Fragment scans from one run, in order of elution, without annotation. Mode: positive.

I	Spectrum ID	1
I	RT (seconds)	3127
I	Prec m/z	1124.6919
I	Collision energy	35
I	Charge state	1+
| mz | int |
| :-: | :-: |
| 994.615 | 34 |
| 995.592 | 72 |
| 1038.668 | 41 |
| 1065.657 | 482 |
| 1066.635 | 999 |
| 1067.624 | 100 |
| 1096.695 | 51 |
| 1105.587 | 89 |
| 1106.657 | 260 |
//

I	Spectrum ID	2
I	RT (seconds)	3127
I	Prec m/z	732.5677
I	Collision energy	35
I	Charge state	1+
| mz | int |
| :-: | :-: |
| 552.409 | 87 |
| 570.441 | 999 |
| 714.502 | 32 |
//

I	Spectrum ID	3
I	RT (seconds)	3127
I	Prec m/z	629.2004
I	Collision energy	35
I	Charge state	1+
| mz | int |
| :-: | :-: |
| 415.286 | 599 |
| 416.213 | 192 |
| 428.812 | 225 |
| 436.083 | 155 |
| 559.318 | 166 |
| 566.475 | 180 |
| 591.587 | 185 |
| 592.534 | 279 |
| 596.202 | 162 |
| 597.155 | 254 |
| 610.207 | 999 |
| 611.354 | 942 |
| 613.076 | 158 |
| 620.060 | 168 |
//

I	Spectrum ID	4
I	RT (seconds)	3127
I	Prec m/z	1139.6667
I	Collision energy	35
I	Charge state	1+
| mz | int |
| :-: | :-: |
| 1010.609 | 51 |
| 1081.594 | 999 |
| 1082.621 | 134 |
| 1121.571 | 369 |
| 1122.612 | 39 |
//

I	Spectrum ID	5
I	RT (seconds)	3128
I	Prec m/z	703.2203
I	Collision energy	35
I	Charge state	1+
| mz | int |
| :-: | :-: |
| 281.169 | 279 |
| 341.190 | 372 |
| 355.304 | 492 |
| 371.050 | 448 |
| 372.012 | 419 |
| 429.094 | 790 |
| 430.064 | 999 |
| 444.953 | 660 |
| 446.009 | 736 |
| 613.058 | 300 |
| 666.348 | 315 |
| 667.459 | 852 |
| 684.686 | 602 |
| 685.400 | 946 |
//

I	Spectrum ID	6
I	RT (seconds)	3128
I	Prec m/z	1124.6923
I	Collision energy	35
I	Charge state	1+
| mz | int |
| :-: | :-: |
| 994.618 | 38 |
| 995.643 | 58 |
| 1038.634 | 34 |
| 1065.660 | 585 |
| 1066.626 | 999 |
| 1067.698 | 56 |
| 1096.800 | 37 |
| 1105.665 | 126 |
| 1106.673 | 243 |
//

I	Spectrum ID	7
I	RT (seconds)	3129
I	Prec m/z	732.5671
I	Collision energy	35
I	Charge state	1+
| mz | int |
| :-: | :-: |
| 552.464 | 107 |
| 570.331 | 999 |
//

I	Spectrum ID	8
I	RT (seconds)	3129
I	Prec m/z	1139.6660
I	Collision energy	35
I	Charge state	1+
| mz | int |
| :-: | :-: |
| 1010.501 | 36 |
| 1053.722 | 30 |
| 1081.614 | 999 |
| 1082.595 | 92 |
| 1111.671 | 31 |
| 1121.604 | 387 |
| 1122.589 | 40 |
//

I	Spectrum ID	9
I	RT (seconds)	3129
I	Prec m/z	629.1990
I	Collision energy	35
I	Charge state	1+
| mz | int |
| :-: | :-: |
| 386.031 | 126 |
| 415.262 | 489 |
| 429.482 | 135 |
| 437.096 | 244 |
| 547.115 | 130 |
| 572.281 | 473 |
| 582.634 | 173 |
| 586.204 | 129 |
| 593.440 | 165 |
| 596.338 | 147 |
| 610.826 | 999 |
| 611.631 | 346 |
| 613.257 | 175 |
| 620.250 | 201 |
//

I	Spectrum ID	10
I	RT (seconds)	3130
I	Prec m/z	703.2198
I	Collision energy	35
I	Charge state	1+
| mz | int |
| :-: | :-: |
| 281.253 | 261 |
| 341.060 | 226 |
| 355.022 | 276 |
| 356.093 | 311 |
| 371.093 | 473 |
| 372.073 | 476 |
| 429.032 | 821 |
| 430.087 | 999 |
| 444.835 | 801 |
| 445.846 | 728 |
| 666.447 | 409 |
| 667.516 | 829 |
| 684.453 | 310 |
| 685.425 | 696 |
//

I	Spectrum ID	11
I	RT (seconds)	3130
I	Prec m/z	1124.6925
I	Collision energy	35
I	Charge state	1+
| mz | int |
| :-: | :-: |
| 994.555 | 42 |
| 995.597 | 78 |
| 1038.749 | 37 |
| 1065.659 | 495 |
| 1066.643 | 999 |
| 1067.778 | 63 |
| 1096.593 | 39 |
| 1105.711 | 107 |
| 1106.661 | 222 |
//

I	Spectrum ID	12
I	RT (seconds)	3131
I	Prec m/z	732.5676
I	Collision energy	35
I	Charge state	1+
| mz | int |
| :-: | :-: |
| 552.625 | 86 |
| 570.391 | 999 |
| 714.321 | 31 |
//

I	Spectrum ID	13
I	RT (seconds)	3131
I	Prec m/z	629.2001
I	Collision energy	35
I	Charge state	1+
| mz | int |
| :-: | :-: |
| 340.177 | 229 |
| 371.215 | 283 |
| 415.260 | 999 |
| 427.490 | 214 |
| 436.087 | 261 |
| 515.169 | 233 |
| 516.376 | 234 |
| 571.465 | 274 |
| 593.337 | 452 |
| 597.358 | 384 |
| 601.447 | 363 |
| 610.516 | 665 |
| 611.395 | 757 |
| 612.537 | 247 |
//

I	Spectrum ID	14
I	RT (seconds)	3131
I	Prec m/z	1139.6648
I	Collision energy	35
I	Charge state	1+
| mz | int |
| :-: | :-: |
| 1010.568 | 41 |
| 1053.659 | 33 |
| 1081.570 | 999 |
| 1082.580 | 88 |
| 1121.620 | 366 |
| 1122.595 | 48 |
//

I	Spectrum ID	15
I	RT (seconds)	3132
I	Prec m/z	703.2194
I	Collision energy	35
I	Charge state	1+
| mz | int |
| :-: | :-: |
| 223.130 | 244 |
| 267.103 | 196 |
| 341.174 | 235 |
| 356.138 | 290 |
| 371.020 | 345 |
| 371.957 | 357 |
| 429.095 | 866 |
| 430.148 | 999 |
| 444.943 | 416 |
| 445.938 | 613 |
| 666.228 | 209 |
| 667.510 | 776 |
| 684.704 | 380 |
| 685.457 | 679 |
//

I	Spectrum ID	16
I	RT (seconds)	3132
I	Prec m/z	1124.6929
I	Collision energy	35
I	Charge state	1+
| mz | int |
| :-: | :-: |
| 995.623 | 83 |
| 1038.655 | 33 |
| 1065.737 | 357 |
| 1066.642 | 999 |
| 1067.681 | 67 |
| 1096.581 | 43 |
| 1105.564 | 54 |
| 1106.626 | 274 |
//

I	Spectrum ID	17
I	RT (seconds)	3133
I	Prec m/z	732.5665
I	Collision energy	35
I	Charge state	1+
| mz | int |
| :-: | :-: |
| 552.469 | 74 |
| 570.374 | 999 |
| 714.515 | 61 |
//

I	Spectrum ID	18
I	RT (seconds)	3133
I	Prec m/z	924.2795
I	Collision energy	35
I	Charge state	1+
| mz | int |
| :-: | :-: |
| 266.947 | 112 |
| 281.104 | 150 |
| 325.092 | 173 |
| 327.299 | 69 |
| 341.006 | 431 |
| 355.128 | 726 |
| 370.899 | 137 |
| 428.964 | 999 |
| 444.975 | 282 |
| 571.492 | 71 |
| 887.399 | 105 |
| 888.319 | 272 |
| 888.955 | 190 |
| 906.724 | 149 |
//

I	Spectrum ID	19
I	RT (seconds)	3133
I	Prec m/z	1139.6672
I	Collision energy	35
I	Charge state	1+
| mz | int |
| :-: | :-: |
| 1010.557 | 38 |
| 1080.980 | 78 |
| 1081.601 | 999 |
| 1082.609 | 97 |
| 1121.608 | 389 |
| 1122.714 | 38 |
//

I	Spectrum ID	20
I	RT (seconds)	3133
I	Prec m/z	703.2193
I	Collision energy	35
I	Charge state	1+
| mz | int |
| :-: | :-: |
| 341.248 | 199 |
| 342.151 | 186 |
| 355.092 | 343 |
| 356.185 | 256 |
| 370.982 | 480 |
| 372.035 | 297 |
| 429.018 | 744 |
| 430.122 | 737 |
| 444.948 | 474 |
| 445.966 | 614 |
| 665.663 | 226 |
| 666.761 | 775 |
| 667.599 | 772 |
| 685.115 | 999 |
//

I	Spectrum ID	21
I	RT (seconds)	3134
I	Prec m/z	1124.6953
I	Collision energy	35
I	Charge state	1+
| mz | int |
| :-: | :-: |
| 995.637 | 86 |
| 1038.709 | 43 |
| 1065.787 | 298 |
| 1066.660 | 999 |
| 1067.769 | 85 |
| 1096.722 | 35 |
| 1105.792 | 45 |
| 1106.698 | 247 |
//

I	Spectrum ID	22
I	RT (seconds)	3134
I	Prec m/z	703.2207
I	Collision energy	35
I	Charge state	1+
| mz | int |
| :-: | :-: |
| 281.016 | 254 |
| 296.938 | 261 |
| 341.021 | 282 |
| 355.111 | 410 |
| 371.029 | 433 |
| 372.028 | 463 |
| 429.024 | 956 |
| 429.982 | 993 |
| 444.881 | 771 |
| 446.060 | 999 |
| 666.549 | 865 |
| 667.587 | 774 |
| 684.650 | 389 |
| 685.370 | 522 |
//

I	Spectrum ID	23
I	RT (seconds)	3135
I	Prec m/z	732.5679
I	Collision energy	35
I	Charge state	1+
| mz | int |
| :-: | :-: |
| 552.537 | 83 |
| 570.320 | 999 |
| 714.397 | 38 |
//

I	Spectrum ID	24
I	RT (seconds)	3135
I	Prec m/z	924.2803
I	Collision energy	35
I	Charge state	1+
| mz | int |
| :-: | :-: |
| 281.220 | 136 |
| 325.112 | 302 |
| 341.089 | 437 |
| 355.059 | 527 |
| 371.028 | 159 |
| 428.967 | 999 |
| 445.006 | 189 |
| 503.153 | 111 |
| 650.599 | 81 |
| 876.806 | 52 |
| 887.914 | 127 |
| 888.579 | 404 |
| 905.680 | 58 |
| 906.646 | 55 |
//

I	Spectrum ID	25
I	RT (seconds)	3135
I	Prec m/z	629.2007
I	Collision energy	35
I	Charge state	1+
| mz | int |
| :-: | :-: |
| 362.661 | 228 |
| 415.315 | 507 |
| 416.213 | 184 |
| 548.907 | 359 |
| 566.057 | 183 |
| 572.434 | 418 |
| 583.096 | 209 |
| 591.415 | 358 |
| 592.407 | 263 |
| 593.325 | 224 |
| 597.524 | 264 |
| 610.334 | 587 |
| 611.322 | 999 |
| 620.923 | 173 |
//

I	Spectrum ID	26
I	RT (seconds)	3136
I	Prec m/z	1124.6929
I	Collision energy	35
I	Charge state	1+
| mz | int |
| :-: | :-: |
| 994.536 | 37 |
| 995.605 | 72 |
| 1038.647 | 44 |
| 1065.847 | 432 |
| 1066.696 | 999 |
| 1067.693 | 84 |
| 1096.673 | 50 |
| 1105.845 | 79 |
| 1106.733 | 259 |
//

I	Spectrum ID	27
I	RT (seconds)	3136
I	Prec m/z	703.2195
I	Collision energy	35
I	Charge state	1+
| mz | int |
| :-: | :-: |
| 267.145 | 260 |
| 281.148 | 368 |
| 342.130 | 294 |
| 355.103 | 285 |
| 370.943 | 527 |
| 372.005 | 391 |
| 428.994 | 999 |
| 429.988 | 992 |
| 444.989 | 581 |
| 445.906 | 697 |
| 666.466 | 420 |
| 667.434 | 989 |
| 684.629 | 302 |
| 685.383 | 604 |
//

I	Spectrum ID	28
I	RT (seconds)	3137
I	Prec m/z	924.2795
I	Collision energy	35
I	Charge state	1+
| mz | int |
| :-: | :-: |
| 267.106 | 46 |
| 281.154 | 195 |
| 324.935 | 125 |
| 341.106 | 362 |
| 355.143 | 445 |
| 371.012 | 146 |
| 428.907 | 999 |
| 445.056 | 218 |
| 518.830 | 105 |
| 878.493 | 52 |
| 887.870 | 197 |
| 888.679 | 336 |
| 905.291 | 125 |
| 906.028 | 44 |
//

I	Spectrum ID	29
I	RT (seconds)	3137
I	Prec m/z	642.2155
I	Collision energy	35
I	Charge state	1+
| mz | int |
| :-: | :-: |
| 207.024 | 115 |
| 223.094 | 211 |
| 267.124 | 269 |
| 281.028 | 131 |
| 341.013 | 91 |
| 355.101 | 719 |
| 370.905 | 999 |
| 397.231 | 82 |
| 429.063 | 393 |
| 445.028 | 399 |
| 448.241 | 59 |
| 613.333 | 64 |
| 623.315 | 231 |
| 624.314 | 116 |
//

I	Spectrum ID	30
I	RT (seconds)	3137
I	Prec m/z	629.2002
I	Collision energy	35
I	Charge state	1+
| mz | int |
| :-: | :-: |
| 367.451 | 172 |
| 415.362 | 273 |
| 438.338 | 122 |
| 445.989 | 165 |
| 448.682 | 119 |
| 516.382 | 223 |
| 572.712 | 159 |
| 576.534 | 185 |
| 591.763 | 193 |
| 592.432 | 187 |
| 593.368 | 174 |
| 605.353 | 110 |
| 610.394 | 594 |
| 611.367 | 999 |
//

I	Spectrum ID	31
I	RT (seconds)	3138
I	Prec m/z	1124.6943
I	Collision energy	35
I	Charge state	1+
| mz | int |
| :-: | :-: |
| 994.575 | 54 |
| 995.572 | 68 |
| 1038.620 | 33 |
| 1065.611 | 546 |
| 1066.601 | 999 |
| 1067.591 | 82 |
| 1096.746 | 40 |
| 1105.635 | 127 |
| 1106.627 | 250 |
//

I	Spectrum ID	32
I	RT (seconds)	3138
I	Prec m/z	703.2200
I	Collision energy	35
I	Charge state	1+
| mz | int |
| :-: | :-: |
| 281.107 | 301 |
| 341.060 | 364 |
| 342.199 | 278 |
| 355.105 | 342 |
| 370.962 | 530 |
| 371.975 | 443 |
| 429.059 | 847 |
| 430.048 | 999 |
| 444.905 | 834 |
| 445.992 | 693 |
| 666.455 | 571 |
| 667.623 | 738 |
| 684.469 | 332 |
| 685.414 | 477 |
//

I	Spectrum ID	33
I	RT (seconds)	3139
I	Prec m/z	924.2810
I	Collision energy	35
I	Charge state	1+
| mz | int |
| :-: | :-: |
| 267.161 | 76 |
| 281.146 | 180 |
| 324.946 | 199 |
| 341.139 | 421 |
| 355.117 | 598 |
| 370.972 | 406 |
| 429.086 | 999 |
| 445.012 | 227 |
| 518.806 | 67 |
| 650.624 | 50 |
| 865.643 | 49 |
| 887.775 | 115 |
| 888.426 | 429 |
| 905.560 | 86 |
//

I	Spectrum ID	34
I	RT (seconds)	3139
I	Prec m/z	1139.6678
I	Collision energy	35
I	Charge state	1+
| mz | int |
| :-: | :-: |
| 1010.507 | 40 |
| 1081.609 | 999 |
| 1082.655 | 66 |
| 1121.618 | 364 |
//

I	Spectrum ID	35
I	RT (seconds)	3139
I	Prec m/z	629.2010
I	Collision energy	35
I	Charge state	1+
| mz | int |
| :-: | :-: |
| 415.300 | 400 |
| 424.869 | 180 |
| 516.221 | 264 |
| 555.833 | 218 |
| 572.487 | 755 |
| 579.084 | 259 |
| 592.410 | 235 |
| 593.410 | 300 |
| 597.270 | 294 |
| 610.443 | 999 |
| 611.434 | 882 |
| 612.526 | 260 |
| 619.469 | 191 |
| 620.196 | 292 |
//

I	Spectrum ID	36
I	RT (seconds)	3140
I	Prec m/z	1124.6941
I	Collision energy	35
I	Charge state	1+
| mz | int |
| :-: | :-: |
| 995.694 | 66 |
| 1038.676 | 35 |
| 1065.723 | 410 |
| 1066.645 | 999 |
| 1067.647 | 68 |
| 1096.780 | 41 |
| 1105.780 | 98 |
| 1106.648 | 235 |
//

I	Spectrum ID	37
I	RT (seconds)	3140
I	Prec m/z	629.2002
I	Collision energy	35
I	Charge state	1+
| mz | int |
| :-: | :-: |
| 358.763 | 250 |
| 368.114 | 179 |
| 385.471 | 247 |
| 415.439 | 345 |
| 416.318 | 180 |
| 554.230 | 185 |
| 571.844 | 236 |
| 572.697 | 186 |
| 591.206 | 402 |
| 596.678 | 191 |
| 597.312 | 327 |
| 598.232 | 226 |
| 610.342 | 765 |
| 611.389 | 999 |
//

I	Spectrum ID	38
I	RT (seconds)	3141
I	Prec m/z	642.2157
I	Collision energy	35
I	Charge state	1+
| mz | int |
| :-: | :-: |
| 207.077 | 105 |
| 223.052 | 195 |
| 267.028 | 280 |
| 281.124 | 73 |
| 297.000 | 74 |
| 341.096 | 78 |
| 355.119 | 797 |
| 370.981 | 999 |
| 429.097 | 336 |
| 444.916 | 394 |
| 592.712 | 79 |
| 613.269 | 110 |
| 623.271 | 200 |
| 624.295 | 108 |
//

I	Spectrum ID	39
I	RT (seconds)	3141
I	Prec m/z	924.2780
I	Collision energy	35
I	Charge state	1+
| mz | int |
| :-: | :-: |
| 267.070 | 110 |
| 281.119 | 258 |
| 325.029 | 189 |
| 341.077 | 493 |
| 355.048 | 734 |
| 371.012 | 491 |
| 429.029 | 999 |
| 444.909 | 240 |
| 502.880 | 92 |
| 626.832 | 72 |
| 651.480 | 66 |
| 887.256 | 84 |
| 888.531 | 631 |
| 905.212 | 101 |
//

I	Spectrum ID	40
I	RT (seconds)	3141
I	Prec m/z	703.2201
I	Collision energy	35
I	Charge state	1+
| mz | int |
| :-: | :-: |
| 341.092 | 317 |
| 342.134 | 317 |
| 355.241 | 419 |
| 356.189 | 355 |
| 371.007 | 491 |
| 371.993 | 394 |
| 429.132 | 522 |
| 430.021 | 999 |
| 444.988 | 527 |
| 446.009 | 708 |
| 666.487 | 641 |
| 667.483 | 620 |
| 684.458 | 495 |
| 685.493 | 680 |
//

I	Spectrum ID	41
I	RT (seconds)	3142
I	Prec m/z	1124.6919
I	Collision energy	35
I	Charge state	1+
| mz | int |
| :-: | :-: |
| 994.653 | 32 |
| 995.631 | 73 |
| 1038.612 | 45 |
| 1065.878 | 514 |
| 1066.671 | 999 |
| 1067.636 | 61 |
| 1096.690 | 45 |
| 1105.814 | 69 |
| 1106.681 | 275 |
//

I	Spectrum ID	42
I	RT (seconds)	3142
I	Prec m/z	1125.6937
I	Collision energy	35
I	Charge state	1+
| mz | int |
| :-: | :-: |
| 995.521 | 84 |
| 1038.660 | 38 |
| 1065.855 | 99 |
| 1066.624 | 999 |
| 1067.633 | 436 |
| 1096.663 | 32 |
| 1106.634 | 266 |
| 1107.645 | 117 |
//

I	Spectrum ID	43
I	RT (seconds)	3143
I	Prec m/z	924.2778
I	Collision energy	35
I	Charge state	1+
| mz | int |
| :-: | :-: |
| 267.075 | 57 |
| 281.058 | 197 |
| 325.161 | 94 |
| 327.079 | 89 |
| 341.122 | 249 |
| 355.179 | 711 |
| 370.993 | 109 |
| 429.004 | 999 |
| 444.930 | 178 |
| 865.856 | 73 |
| 888.366 | 667 |
| 889.149 | 56 |
| 905.510 | 153 |
| 906.368 | 61 |
//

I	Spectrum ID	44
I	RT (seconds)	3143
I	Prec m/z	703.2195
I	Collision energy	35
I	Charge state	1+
| mz | int |
| :-: | :-: |
| 297.094 | 220 |
| 341.153 | 319 |
| 355.155 | 408 |
| 356.120 | 354 |
| 371.139 | 369 |
| 371.944 | 313 |
| 428.905 | 874 |
| 429.931 | 922 |
| 444.894 | 789 |
| 446.050 | 751 |
| 666.581 | 999 |
| 667.492 | 982 |
| 684.275 | 391 |
| 685.172 | 748 |
//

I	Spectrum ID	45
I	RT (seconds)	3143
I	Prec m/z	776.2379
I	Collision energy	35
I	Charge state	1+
| mz | int |
| :-: | :-: |
| 267.172 | 248 |
| 281.137 | 973 |
| 341.126 | 207 |
| 355.075 | 300 |
| 370.850 | 417 |
| 429.106 | 595 |
| 445.069 | 196 |
| 502.841 | 808 |
| 553.907 | 159 |
| 694.305 | 128 |
| 739.690 | 560 |
| 740.703 | 999 |
| 757.657 | 233 |
| 758.380 | 178 |
//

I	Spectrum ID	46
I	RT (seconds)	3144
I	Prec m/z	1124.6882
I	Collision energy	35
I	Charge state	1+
| mz | int |
| :-: | :-: |
| 994.619 | 36 |
| 995.660 | 66 |
| 1038.584 | 41 |
| 1065.586 | 410 |
| 1066.602 | 999 |
| 1067.566 | 54 |
| 1096.651 | 33 |
| 1105.636 | 101 |
| 1106.676 | 227 |
//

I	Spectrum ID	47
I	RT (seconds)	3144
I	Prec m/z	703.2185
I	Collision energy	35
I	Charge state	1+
| mz | int |
| :-: | :-: |
| 281.078 | 236 |
| 341.129 | 328 |
| 355.122 | 322 |
| 370.922 | 551 |
| 371.934 | 400 |
| 429.007 | 999 |
| 429.985 | 963 |
| 444.931 | 777 |
| 446.024 | 587 |
| 665.247 | 264 |
| 666.605 | 808 |
| 667.531 | 719 |
| 684.303 | 236 |
| 685.358 | 544 |
//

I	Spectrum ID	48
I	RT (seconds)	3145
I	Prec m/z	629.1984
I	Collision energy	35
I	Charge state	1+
| mz | int |
| :-: | :-: |
| 300.012 | 220 |
| 356.355 | 147 |
| 383.269 | 156 |
| 436.666 | 147 |
| 552.671 | 148 |
| 565.916 | 152 |
| 570.667 | 150 |
| 571.844 | 163 |
| 591.491 | 193 |
| 592.425 | 294 |
| 593.534 | 336 |
| 597.614 | 279 |
| 610.468 | 999 |
| 611.336 | 837 |
//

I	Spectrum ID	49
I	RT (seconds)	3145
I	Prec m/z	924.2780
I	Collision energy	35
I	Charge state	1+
| mz | int |
| :-: | :-: |
| 267.150 | 92 |
| 281.067 | 103 |
| 325.149 | 121 |
| 341.078 | 383 |
| 355.084 | 585 |
| 371.004 | 247 |
| 429.026 | 999 |
| 444.911 | 167 |
| 503.032 | 98 |
| 518.843 | 83 |
| 862.616 | 62 |
| 888.524 | 614 |
| 905.696 | 167 |
| 906.622 | 115 |
//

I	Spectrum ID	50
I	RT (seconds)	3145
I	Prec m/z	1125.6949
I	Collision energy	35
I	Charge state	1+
| mz | int |
| :-: | :-: |
| 995.679 | 62 |
| 1038.626 | 39 |
| 1066.609 | 999 |
| 1067.645 | 503 |
| 1096.633 | 38 |
| 1106.684 | 237 |
| 1107.697 | 125 |
//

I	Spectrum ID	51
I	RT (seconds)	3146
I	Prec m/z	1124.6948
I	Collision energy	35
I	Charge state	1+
| mz | int |
| :-: | :-: |
| 994.606 | 47 |
| 995.684 | 57 |
| 1038.678 | 38 |
| 1065.655 | 717 |
| 1066.632 | 999 |
| 1067.622 | 54 |
| 1096.677 | 35 |
| 1105.633 | 167 |
| 1106.626 | 240 |
//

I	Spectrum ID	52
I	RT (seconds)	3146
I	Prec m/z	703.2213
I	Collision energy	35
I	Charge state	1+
| mz | int |
| :-: | :-: |
| 281.062 | 284 |
| 341.174 | 301 |
| 355.176 | 380 |
| 370.858 | 518 |
| 372.113 | 287 |
| 428.965 | 788 |
| 430.074 | 999 |
| 444.900 | 699 |
| 445.991 | 754 |
| 666.490 | 685 |
| 667.251 | 507 |
| 667.911 | 279 |
| 684.500 | 392 |
| 685.332 | 638 |
//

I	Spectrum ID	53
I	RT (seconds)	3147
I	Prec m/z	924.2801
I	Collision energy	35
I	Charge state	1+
| mz | int |
| :-: | :-: |
| 267.024 | 159 |
| 281.220 | 203 |
| 324.983 | 134 |
| 327.001 | 74 |
| 341.196 | 480 |
| 355.066 | 439 |
| 371.070 | 270 |
| 428.984 | 999 |
| 444.814 | 211 |
| 502.889 | 147 |
| 518.963 | 87 |
| 553.859 | 96 |
| 888.458 | 526 |
| 906.633 | 104 |
//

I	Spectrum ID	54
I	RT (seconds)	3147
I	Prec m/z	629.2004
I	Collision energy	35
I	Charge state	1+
| mz | int |
| :-: | :-: |
| 371.216 | 272 |
| 414.877 | 286 |
| 416.368 | 509 |
| 556.638 | 193 |
| 571.350 | 327 |
| 572.307 | 266 |
| 582.461 | 185 |
| 591.354 | 436 |
| 592.615 | 286 |
| 593.560 | 459 |
| 600.357 | 172 |
| 610.598 | 999 |
| 611.497 | 789 |
| 620.480 | 269 |
//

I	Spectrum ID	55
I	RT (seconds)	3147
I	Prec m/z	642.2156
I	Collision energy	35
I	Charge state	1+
| mz | int |
| :-: | :-: |
| 207.092 | 136 |
| 223.042 | 228 |
| 267.075 | 279 |
| 281.116 | 104 |
| 297.093 | 85 |
| 341.080 | 77 |
| 355.053 | 777 |
| 370.938 | 999 |
| 429.132 | 383 |
| 445.041 | 402 |
| 592.700 | 66 |
| 613.289 | 66 |
| 623.270 | 181 |
| 624.308 | 97 |
//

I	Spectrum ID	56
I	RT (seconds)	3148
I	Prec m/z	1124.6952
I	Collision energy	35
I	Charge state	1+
| mz | int |
| :-: | :-: |
| 995.676 | 78 |
| 1038.701 | 38 |
| 1065.843 | 398 |
| 1066.708 | 999 |
| 1067.619 | 76 |
| 1096.771 | 36 |
| 1105.854 | 87 |
| 1106.705 | 270 |
//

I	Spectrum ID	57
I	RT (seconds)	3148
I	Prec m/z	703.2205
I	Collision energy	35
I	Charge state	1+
| mz | int |
| :-: | :-: |
| 223.047 | 250 |
| 342.110 | 286 |
| 355.008 | 349 |
| 356.092 | 269 |
| 370.987 | 516 |
| 372.054 | 454 |
| 429.018 | 789 |
| 430.128 | 941 |
| 445.016 | 739 |
| 446.010 | 626 |
| 666.433 | 434 |
| 667.512 | 999 |
| 684.599 | 536 |
| 685.316 | 358 |
//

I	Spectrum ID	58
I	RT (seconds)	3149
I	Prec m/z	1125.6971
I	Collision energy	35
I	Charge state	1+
| mz | int |
| :-: | :-: |
| 995.632 | 69 |
| 1066.588 | 999 |
| 1067.638 | 432 |
| 1096.707 | 33 |
| 1106.633 | 243 |
| 1107.664 | 121 |
//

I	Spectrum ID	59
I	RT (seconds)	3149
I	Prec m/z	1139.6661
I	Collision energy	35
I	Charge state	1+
| mz | int |
| :-: | :-: |
| 1010.498 | 40 |
| 1081.583 | 999 |
| 1082.601 | 88 |
| 1121.610 | 394 |
| 1122.636 | 37 |
//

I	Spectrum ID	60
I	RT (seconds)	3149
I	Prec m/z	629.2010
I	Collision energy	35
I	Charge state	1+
| mz | int |
| :-: | :-: |
| 370.899 | 119 |
| 415.272 | 266 |
| 498.908 | 167 |
| 560.924 | 184 |
| 568.367 | 122 |
| 572.475 | 165 |
| 582.870 | 117 |
| 592.494 | 142 |
| 593.490 | 171 |
| 597.111 | 500 |
| 600.313 | 187 |
| 610.415 | 999 |
| 611.460 | 485 |
| 612.403 | 171 |
//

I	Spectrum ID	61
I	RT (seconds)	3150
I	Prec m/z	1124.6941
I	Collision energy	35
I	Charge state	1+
| mz | int |
| :-: | :-: |
| 994.592 | 31 |
| 995.669 | 70 |
| 1038.694 | 49 |
| 1065.834 | 466 |
| 1066.686 | 999 |
| 1067.621 | 92 |
| 1096.675 | 36 |
| 1105.677 | 76 |
| 1106.706 | 281 |
//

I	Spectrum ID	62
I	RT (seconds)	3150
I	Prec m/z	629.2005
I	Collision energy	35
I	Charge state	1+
| mz | int |
| :-: | :-: |
| 445.889 | 187 |
| 461.297 | 184 |
| 498.293 | 225 |
| 543.927 | 180 |
| 571.155 | 251 |
| 572.128 | 206 |
| 578.896 | 213 |
| 591.730 | 195 |
| 592.491 | 339 |
| 596.869 | 253 |
| 597.570 | 392 |
| 610.576 | 999 |
| 611.547 | 340 |
| 612.441 | 372 |
//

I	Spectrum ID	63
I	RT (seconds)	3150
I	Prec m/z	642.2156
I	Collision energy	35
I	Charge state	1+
| mz | int |
| :-: | :-: |
| 207.092 | 145 |
| 223.081 | 210 |
| 267.112 | 325 |
| 281.140 | 114 |
| 296.939 | 76 |
| 341.111 | 100 |
| 355.133 | 763 |
| 370.953 | 999 |
| 429.123 | 420 |
| 430.299 | 87 |
| 444.948 | 409 |
| 613.350 | 106 |
| 623.231 | 260 |
| 624.221 | 124 |
//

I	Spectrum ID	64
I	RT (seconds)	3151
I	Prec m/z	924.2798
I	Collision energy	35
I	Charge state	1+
| mz | int |
| :-: | :-: |
| 267.124 | 137 |
| 281.120 | 164 |
| 325.078 | 155 |
| 341.160 | 514 |
| 355.181 | 609 |
| 371.001 | 208 |
| 429.008 | 999 |
| 444.958 | 230 |
| 502.824 | 118 |
| 553.282 | 69 |
| 829.607 | 75 |
| 888.178 | 327 |
| 888.799 | 392 |
| 905.703 | 99 |
//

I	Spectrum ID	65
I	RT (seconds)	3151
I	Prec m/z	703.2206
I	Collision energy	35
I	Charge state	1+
| mz | int |
| :-: | :-: |
| 267.119 | 238 |
| 281.203 | 251 |
| 341.110 | 239 |
| 356.101 | 307 |
| 370.956 | 447 |
| 371.992 | 345 |
| 428.962 | 524 |
| 430.136 | 999 |
| 444.836 | 440 |
| 445.992 | 754 |
| 666.595 | 680 |
| 667.546 | 767 |
| 684.552 | 415 |
| 685.469 | 460 |
//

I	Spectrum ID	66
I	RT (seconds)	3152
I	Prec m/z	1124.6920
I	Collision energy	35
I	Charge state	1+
| mz | int |
| :-: | :-: |
| 994.581 | 38 |
| 995.622 | 79 |
| 1038.642 | 42 |
| 1065.727 | 522 |
| 1066.645 | 999 |
| 1067.621 | 64 |
| 1096.616 | 38 |
| 1105.698 | 112 |
| 1106.665 | 254 |
//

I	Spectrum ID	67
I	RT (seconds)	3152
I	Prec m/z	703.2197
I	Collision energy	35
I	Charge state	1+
| mz | int |
| :-: | :-: |
| 282.124 | 221 |
| 341.019 | 224 |
| 342.012 | 287 |
| 355.073 | 247 |
| 371.066 | 423 |
| 371.918 | 260 |
| 429.136 | 549 |
| 430.066 | 999 |
| 444.945 | 532 |
| 445.973 | 511 |
| 666.638 | 241 |
| 667.642 | 634 |
| 684.331 | 290 |
| 685.315 | 480 |
//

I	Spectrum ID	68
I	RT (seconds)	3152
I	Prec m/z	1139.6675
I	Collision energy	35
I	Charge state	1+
| mz | int |
| :-: | :-: |
| 1010.469 | 38 |
| 1081.606 | 999 |
| 1082.586 | 115 |
| 1111.564 | 34 |
| 1121.582 | 348 |
| 1122.638 | 42 |
//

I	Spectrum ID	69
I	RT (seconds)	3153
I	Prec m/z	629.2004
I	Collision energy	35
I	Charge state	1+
| mz | int |
| :-: | :-: |
| 315.146 | 495 |
| 356.340 | 226 |
| 372.045 | 229 |
| 415.278 | 416 |
| 445.958 | 323 |
| 489.302 | 673 |
| 568.355 | 238 |
| 593.261 | 232 |
| 596.337 | 180 |
| 597.180 | 668 |
| 598.080 | 227 |
| 610.128 | 357 |
| 610.848 | 999 |
| 620.113 | 208 |
//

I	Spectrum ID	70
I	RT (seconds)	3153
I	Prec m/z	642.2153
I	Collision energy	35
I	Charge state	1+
| mz | int |
| :-: | :-: |
| 207.046 | 135 |
| 223.071 | 193 |
| 267.073 | 278 |
| 281.082 | 96 |
| 297.125 | 62 |
| 341.089 | 115 |
| 355.041 | 720 |
| 370.911 | 999 |
| 429.131 | 367 |
| 430.354 | 67 |
| 444.866 | 384 |
| 613.261 | 93 |
| 623.251 | 158 |
| 624.374 | 90 |
//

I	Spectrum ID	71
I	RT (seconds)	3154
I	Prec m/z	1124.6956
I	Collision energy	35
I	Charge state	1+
| mz | int |
| :-: | :-: |
| 994.653 | 43 |
| 995.622 | 79 |
| 1038.714 | 49 |
| 1065.805 | 540 |
| 1066.693 | 999 |
| 1067.685 | 62 |
| 1096.668 | 47 |
| 1105.660 | 91 |
| 1106.679 | 264 |
//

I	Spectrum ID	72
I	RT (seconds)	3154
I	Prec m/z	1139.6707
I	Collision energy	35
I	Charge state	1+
| mz | int |
| :-: | :-: |
| 1010.622 | 41 |
| 1081.570 | 999 |
| 1082.570 | 79 |
| 1121.626 | 388 |
| 1122.628 | 34 |
//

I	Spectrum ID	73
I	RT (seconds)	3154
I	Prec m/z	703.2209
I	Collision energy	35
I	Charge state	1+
| mz | int |
| :-: | :-: |
| 267.188 | 277 |
| 296.965 | 292 |
| 341.112 | 327 |
| 342.076 | 269 |
| 356.104 | 312 |
| 370.929 | 521 |
| 372.059 | 472 |
| 428.982 | 770 |
| 430.083 | 999 |
| 444.992 | 715 |
| 445.949 | 943 |
| 666.679 | 504 |
| 667.700 | 601 |
| 685.499 | 706 |
//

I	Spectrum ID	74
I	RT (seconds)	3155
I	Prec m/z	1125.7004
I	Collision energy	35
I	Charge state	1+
| mz | int |
| :-: | :-: |
| 995.684 | 76 |
| 996.633 | 51 |
| 1038.605 | 37 |
| 1039.685 | 31 |
| 1065.974 | 141 |
| 1066.632 | 999 |
| 1067.609 | 673 |
| 1096.644 | 38 |
| 1106.664 | 269 |
| 1107.667 | 177 |
//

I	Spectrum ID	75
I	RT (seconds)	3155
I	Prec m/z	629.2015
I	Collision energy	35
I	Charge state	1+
| mz | int |
| :-: | :-: |
| 315.155 | 173 |
| 371.117 | 151 |
| 372.004 | 189 |
| 415.227 | 395 |
| 445.443 | 152 |
| 453.079 | 170 |
| 489.513 | 501 |
| 499.032 | 290 |
| 514.424 | 149 |
| 592.546 | 172 |
| 593.214 | 145 |
| 597.464 | 260 |
| 610.543 | 999 |
| 611.421 | 550 |
//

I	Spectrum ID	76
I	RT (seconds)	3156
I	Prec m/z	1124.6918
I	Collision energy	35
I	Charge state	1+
| mz | int |
| :-: | :-: |
| 994.604 | 46 |
| 995.607 | 76 |
| 1038.617 | 39 |
| 1065.645 | 520 |
| 1066.630 | 999 |
| 1067.702 | 83 |
| 1096.686 | 35 |
| 1105.662 | 104 |
| 1106.683 | 241 |
//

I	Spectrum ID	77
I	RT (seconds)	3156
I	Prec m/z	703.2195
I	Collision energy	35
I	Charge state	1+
| mz | int |
| :-: | :-: |
| 281.041 | 329 |
| 341.081 | 312 |
| 342.119 | 340 |
| 355.003 | 395 |
| 356.096 | 331 |
| 371.036 | 570 |
| 371.927 | 423 |
| 429.010 | 766 |
| 430.042 | 999 |
| 444.914 | 994 |
| 446.048 | 668 |
| 666.333 | 537 |
| 667.534 | 811 |
| 685.383 | 364 |
//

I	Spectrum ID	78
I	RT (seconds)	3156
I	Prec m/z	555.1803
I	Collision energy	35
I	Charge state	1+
| mz | int |
| :-: | :-: |
| 422.321 | 273 |
| 475.566 | 257 |
| 506.018 | 377 |
| 522.899 | 621 |
| 528.953 | 411 |
| 529.804 | 418 |
| 530.882 | 221 |
| 534.531 | 405 |
| 536.501 | 461 |
| 537.375 | 482 |
| 538.185 | 330 |
| 539.527 | 450 |
| 543.449 | 263 |
| 548.363 | 999 |
//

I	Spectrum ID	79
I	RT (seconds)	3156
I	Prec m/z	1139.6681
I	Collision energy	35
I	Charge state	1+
| mz | int |
| :-: | :-: |
| 1010.617 | 49 |
| 1053.628 | 33 |
| 1081.573 | 999 |
| 1082.648 | 109 |
| 1121.007 | 31 |
| 1121.619 | 340 |
| 1122.664 | 40 |
//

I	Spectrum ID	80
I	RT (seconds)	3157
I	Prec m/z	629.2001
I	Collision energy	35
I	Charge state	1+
| mz | int |
| :-: | :-: |
| 281.869 | 179 |
| 349.336 | 153 |
| 415.325 | 450 |
| 420.177 | 129 |
| 481.386 | 249 |
| 489.481 | 999 |
| 556.884 | 209 |
| 572.324 | 192 |
| 593.498 | 214 |
| 596.689 | 339 |
| 597.443 | 254 |
| 610.440 | 788 |
| 611.435 | 788 |
| 616.235 | 166 |
//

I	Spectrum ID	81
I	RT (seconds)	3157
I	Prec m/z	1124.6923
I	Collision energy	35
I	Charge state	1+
| mz | int |
| :-: | :-: |
| 994.640 | 44 |
| 995.653 | 88 |
| 1038.662 | 55 |
| 1065.731 | 502 |
| 1066.629 | 999 |
| 1067.687 | 89 |
| 1096.688 | 44 |
| 1105.663 | 93 |
| 1106.646 | 299 |
//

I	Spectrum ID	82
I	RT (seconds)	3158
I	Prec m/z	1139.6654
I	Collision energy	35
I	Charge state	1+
| mz | int |
| :-: | :-: |
| 1010.568 | 36 |
| 1053.654 | 32 |
| 1081.569 | 999 |
| 1082.593 | 91 |
| 1111.719 | 32 |
| 1121.616 | 394 |
| 1122.692 | 44 |
//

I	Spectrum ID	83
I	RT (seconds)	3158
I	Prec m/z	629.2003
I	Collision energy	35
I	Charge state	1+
| mz | int |
| :-: | :-: |
| 352.760 | 128 |
| 371.157 | 223 |
| 372.051 | 155 |
| 415.286 | 363 |
| 416.399 | 195 |
| 487.393 | 151 |
| 489.583 | 429 |
| 516.677 | 131 |
| 556.898 | 166 |
| 572.458 | 159 |
| 592.704 | 209 |
| 596.495 | 218 |
| 597.389 | 137 |
| 611.009 | 999 |
//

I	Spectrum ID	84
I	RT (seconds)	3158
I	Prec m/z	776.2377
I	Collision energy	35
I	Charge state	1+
| mz | int |
| :-: | :-: |
| 267.071 | 176 |
| 281.158 | 624 |
| 341.182 | 222 |
| 355.126 | 290 |
| 371.062 | 357 |
| 429.077 | 416 |
| 444.954 | 276 |
| 489.558 | 76 |
| 502.755 | 763 |
| 518.943 | 101 |
| 702.302 | 77 |
| 739.687 | 109 |
| 740.445 | 999 |
| 757.486 | 122 |
//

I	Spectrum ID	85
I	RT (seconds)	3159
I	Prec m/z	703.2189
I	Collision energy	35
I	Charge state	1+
| mz | int |
| :-: | :-: |
| 223.076 | 232 |
| 341.168 | 366 |
| 355.049 | 303 |
| 356.093 | 317 |
| 371.061 | 546 |
| 371.981 | 301 |
| 429.025 | 654 |
| 430.060 | 999 |
| 444.955 | 757 |
| 445.902 | 400 |
| 667.236 | 435 |
| 667.846 | 496 |
| 684.376 | 264 |
| 685.208 | 581 |
//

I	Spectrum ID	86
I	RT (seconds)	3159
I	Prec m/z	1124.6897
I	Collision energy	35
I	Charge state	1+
| mz | int |
| :-: | :-: |
| 994.559 | 59 |
| 995.583 | 69 |
| 1038.693 | 33 |
| 1065.671 | 617 |
| 1066.674 | 999 |
| 1067.702 | 72 |
| 1096.711 | 36 |
| 1105.633 | 133 |
| 1106.697 | 254 |
//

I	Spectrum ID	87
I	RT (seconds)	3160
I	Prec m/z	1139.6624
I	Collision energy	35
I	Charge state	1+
| mz | int |
| :-: | :-: |
| 1010.553 | 44 |
| 1053.513 | 37 |
| 1081.595 | 999 |
| 1082.641 | 90 |
| 1121.586 | 391 |
| 1122.751 | 34 |
//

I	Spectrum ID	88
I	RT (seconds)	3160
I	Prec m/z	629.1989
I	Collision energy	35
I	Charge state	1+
| mz | int |
| :-: | :-: |
| 371.944 | 197 |
| 415.228 | 367 |
| 456.508 | 220 |
| 482.727 | 137 |
| 489.409 | 334 |
| 521.550 | 138 |
| 556.643 | 139 |
| 571.341 | 171 |
| 582.559 | 429 |
| 592.594 | 141 |
| 597.284 | 242 |
| 610.613 | 999 |
| 611.406 | 384 |
| 612.602 | 191 |
//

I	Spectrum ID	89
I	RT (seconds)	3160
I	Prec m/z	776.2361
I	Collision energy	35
| mz | int |
| :-: | :-: |
| 249.083 | 152 |
| 267.105 | 190 |
| 281.044 | 999 |
| 296.980 | 128 |
| 341.055 | 306 |
| 355.135 | 428 |
| 371.132 | 216 |
| 429.040 | 556 |
| 444.926 | 333 |
| 502.823 | 618 |
| 518.798 | 181 |
| 740.020 | 677 |
| 740.676 | 746 |
| 758.635 | 86 |
//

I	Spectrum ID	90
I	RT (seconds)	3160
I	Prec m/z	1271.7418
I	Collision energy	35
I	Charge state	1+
| mz | int |
| :-: | :-: |
| 896.266 | 274 |
| 975.449 | 763 |
| 1053.044 | 273 |
| 1081.552 | 226 |
| 1211.125 | 999 |
| 1227.255 | 406 |
| 1234.919 | 788 |
| 1249.849 | 242 |
| 1252.965 | 861 |
| 1253.623 | 320 |
| 1254.540 | 668 |
//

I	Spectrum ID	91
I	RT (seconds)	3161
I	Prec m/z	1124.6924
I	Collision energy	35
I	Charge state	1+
| mz | int |
| :-: | :-: |
| 994.584 | 41 |
| 995.723 | 63 |
| 1038.673 | 43 |
| 1065.640 | 471 |
| 1066.619 | 999 |
| 1067.734 | 80 |
| 1096.663 | 33 |
| 1105.781 | 127 |
| 1106.704 | 226 |
//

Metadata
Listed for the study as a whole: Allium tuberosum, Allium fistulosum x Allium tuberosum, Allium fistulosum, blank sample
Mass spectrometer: LTQ-FT (Thermo Fisher Scientific)
Sample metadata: cultivar: Nissatonegi; organism: Allium fistulosum; tissue: leaf
Data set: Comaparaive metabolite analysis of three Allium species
